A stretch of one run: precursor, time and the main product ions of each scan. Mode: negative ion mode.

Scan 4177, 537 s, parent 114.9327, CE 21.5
68.994,29
97.930,9
99.924,63
103.930,3
114.933,100

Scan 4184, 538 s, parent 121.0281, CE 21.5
54.128,3
71.221,10
71.225,8
71.319,3
102.138,3
105.595,2
121.028,100

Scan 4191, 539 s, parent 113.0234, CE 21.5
68.994,100

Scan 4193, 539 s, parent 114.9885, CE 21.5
68.994,31
97.930,14
99.924,100

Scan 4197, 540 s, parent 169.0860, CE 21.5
71.049,12
98.023,7
125.096,100
160.967,8
169.086,31

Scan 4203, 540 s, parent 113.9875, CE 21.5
57.033,3
59.049,3
68.918,2
68.994,100
69.998,82
70.035,29
97.930,11
113.987,18

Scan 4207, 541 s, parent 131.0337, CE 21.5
70.102,92
85.064,12
87.044,51
99.924,59
113.925,100
131.034,16

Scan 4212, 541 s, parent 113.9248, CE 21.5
68.994,86
69.998,72
97.930,11
111.062,2
113.925,100

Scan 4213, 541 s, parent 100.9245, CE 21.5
66.090,2
100.925,100

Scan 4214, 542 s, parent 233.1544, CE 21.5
60.522,1
66.175,1
71.222,6
71.226,3
100.271,2
190.594,1
233.154,100

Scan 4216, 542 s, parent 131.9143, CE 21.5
58.428,2
70.304,13
70.309,5
99.924,13
100.932,3
115.919,100

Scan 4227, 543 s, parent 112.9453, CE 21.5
68.994,100
69.133,3

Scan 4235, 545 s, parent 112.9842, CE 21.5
68.994,100
70.332,3
112.984,10

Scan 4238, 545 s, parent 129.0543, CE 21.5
55.974,79
61.000,91
85.028,100
99.924,79

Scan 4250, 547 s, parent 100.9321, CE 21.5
57.033,1
96.120,1
100.932,100

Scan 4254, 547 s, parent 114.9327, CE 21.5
68.994,38
97.930,8
99.924,62
114.933,100

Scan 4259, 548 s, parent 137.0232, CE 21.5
53.027,22
85.889,19
93.033,53
93.045,54
137.024,100

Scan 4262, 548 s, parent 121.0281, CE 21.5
63.310,3
71.219,3
71.223,10
79.238,3
89.044,3
91.804,3
121.028,100

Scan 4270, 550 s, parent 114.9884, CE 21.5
59.996,3
68.994,38
70.950,7
70.954,14
97.930,12
99.924,100
103.856,3

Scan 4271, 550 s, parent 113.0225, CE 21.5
68.994,100

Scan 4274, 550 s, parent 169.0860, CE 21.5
70.010,8
70.910,37
71.049,8
125.096,100
169.086,42

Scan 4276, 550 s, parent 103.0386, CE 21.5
57.033,100
59.049,22
85.882,17
100.925,79
103.039,40

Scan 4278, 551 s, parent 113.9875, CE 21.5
54.922,3
68.994,100
69.998,84
70.930,14
70.934,5
82.031,3
95.021,3
97.930,14
106.910,3
113.988,18

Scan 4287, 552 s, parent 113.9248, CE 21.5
68.994,100
69.998,90
89.075,3
93.029,3
97.930,8
113.925,94

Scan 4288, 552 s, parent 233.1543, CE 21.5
83.049,2
190.010,1
233.154,100

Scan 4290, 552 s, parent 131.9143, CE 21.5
71.222,8
71.225,3
99.924,14
100.932,5
115.919,100

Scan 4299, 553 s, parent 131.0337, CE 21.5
78.967,10
87.043,37
99.924,58
113.925,100
131.034,30

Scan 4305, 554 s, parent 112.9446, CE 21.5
68.994,100

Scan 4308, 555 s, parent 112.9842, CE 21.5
68.994,100
112.984,10

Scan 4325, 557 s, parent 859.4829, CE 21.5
68.994,14
112.984,100

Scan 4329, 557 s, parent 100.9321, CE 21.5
99.924,43
100.902,1
100.925,52
100.932,100

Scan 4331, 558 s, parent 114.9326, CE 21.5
68.994,33
93.073,3
97.930,6
99.924,67
114.933,100

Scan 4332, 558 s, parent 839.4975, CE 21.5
262.959,2
415.845,2
604.244,2
744.212,2
779.508,2
839.499,100

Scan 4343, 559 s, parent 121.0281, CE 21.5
70.040,25
70.044,11
71.065,3
109.931,3
121.028,100

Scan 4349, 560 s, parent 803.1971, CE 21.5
86.039,4
91.021,21
98.972,4
106.943,4
145.016,5
149.008,5
165.040,100
223.028,64
239.059,65
319.322,5
407.373,5
650.194,5

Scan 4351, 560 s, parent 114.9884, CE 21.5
68.994,84
70.914,37
90.977,6
97.930,9
99.924,100

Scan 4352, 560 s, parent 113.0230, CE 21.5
68.994,100

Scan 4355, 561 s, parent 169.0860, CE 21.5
71.049,10
108.123,8
125.096,100
169.086,35

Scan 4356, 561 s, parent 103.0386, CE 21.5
57.033,100
68.940,21
100.924,27
103.039,52

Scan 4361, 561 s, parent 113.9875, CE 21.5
68.994,100
69.998,90
89.946,3
97.930,6
113.987,20

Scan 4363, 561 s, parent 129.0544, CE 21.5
52.884,19
59.230,21
71.223,100
84.271,20
85.028,40
101.540,21
129.055,22

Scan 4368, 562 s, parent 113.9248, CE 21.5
68.994,100
69.998,84
70.934,21
97.930,4
113.925,47

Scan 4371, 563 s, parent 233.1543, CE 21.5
61.067,1
83.049,2
106.064,1
118.952,1
125.937,1
133.148,1
176.943,2
233.154,100

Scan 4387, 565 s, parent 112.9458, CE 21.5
68.994,100

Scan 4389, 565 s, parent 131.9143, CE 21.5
99.924,17
100.932,8
115.919,100
127.158,4

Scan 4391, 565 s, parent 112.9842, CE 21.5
68.994,100
112.984,10

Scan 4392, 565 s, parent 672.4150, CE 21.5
83.874,5
100.932,13
115.919,46
158.974,100
213.215,6

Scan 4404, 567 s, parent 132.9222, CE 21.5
100.932,5
115.919,100
116.920,5
132.922,20

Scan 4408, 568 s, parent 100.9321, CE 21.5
53.743,2
71.210,7
79.254,2
100.932,100

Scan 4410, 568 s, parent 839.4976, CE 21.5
61.987,3
112.984,3
166.015,2
649.176,2
737.373,3
839.500,100

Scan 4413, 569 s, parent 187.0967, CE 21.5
78.084,3
93.040,4
125.096,40
142.897,5
143.897,7
158.892,10
159.083,4
159.893,11
187.097,100

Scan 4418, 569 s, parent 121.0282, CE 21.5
70.548,6
70.552,16
103.534,3
106.275,3
121.028,100

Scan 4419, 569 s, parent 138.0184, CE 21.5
56.672,6
71.224,30
73.168,6
108.020,12
117.660,6
138.018,100

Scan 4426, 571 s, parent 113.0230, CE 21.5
68.994,100

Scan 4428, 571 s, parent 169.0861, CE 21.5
57.893,6
70.907,11
70.912,33
71.048,11
80.068,6
105.081,8
115.877,6
125.096,100
138.147,8
152.188,8
169.085,34

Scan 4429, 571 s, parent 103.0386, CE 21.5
57.033,100
59.049,22
78.080,14
103.038,40

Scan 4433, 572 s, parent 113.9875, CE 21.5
68.994,100
69.998,79
113.988,16

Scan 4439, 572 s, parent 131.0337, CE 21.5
59.034,28
85.064,39
87.044,100
99.924,40
113.925,100
131.034,38

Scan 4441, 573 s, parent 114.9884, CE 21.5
68.994,58
99.924,100
114.988,11

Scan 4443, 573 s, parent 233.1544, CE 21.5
70.938,8
152.270,1
233.154,100

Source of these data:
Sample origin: Solanum lycopersicum
MS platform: Thermo Q Exactive Plus Orbitrap
Study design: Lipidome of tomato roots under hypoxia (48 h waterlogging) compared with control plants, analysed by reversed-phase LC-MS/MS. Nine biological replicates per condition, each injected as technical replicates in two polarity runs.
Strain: Moneymaker
Extract: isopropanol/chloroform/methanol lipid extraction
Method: C30 reversed phase, negative mode
Material: roots
Treatment: control (no waterlogging)
Project: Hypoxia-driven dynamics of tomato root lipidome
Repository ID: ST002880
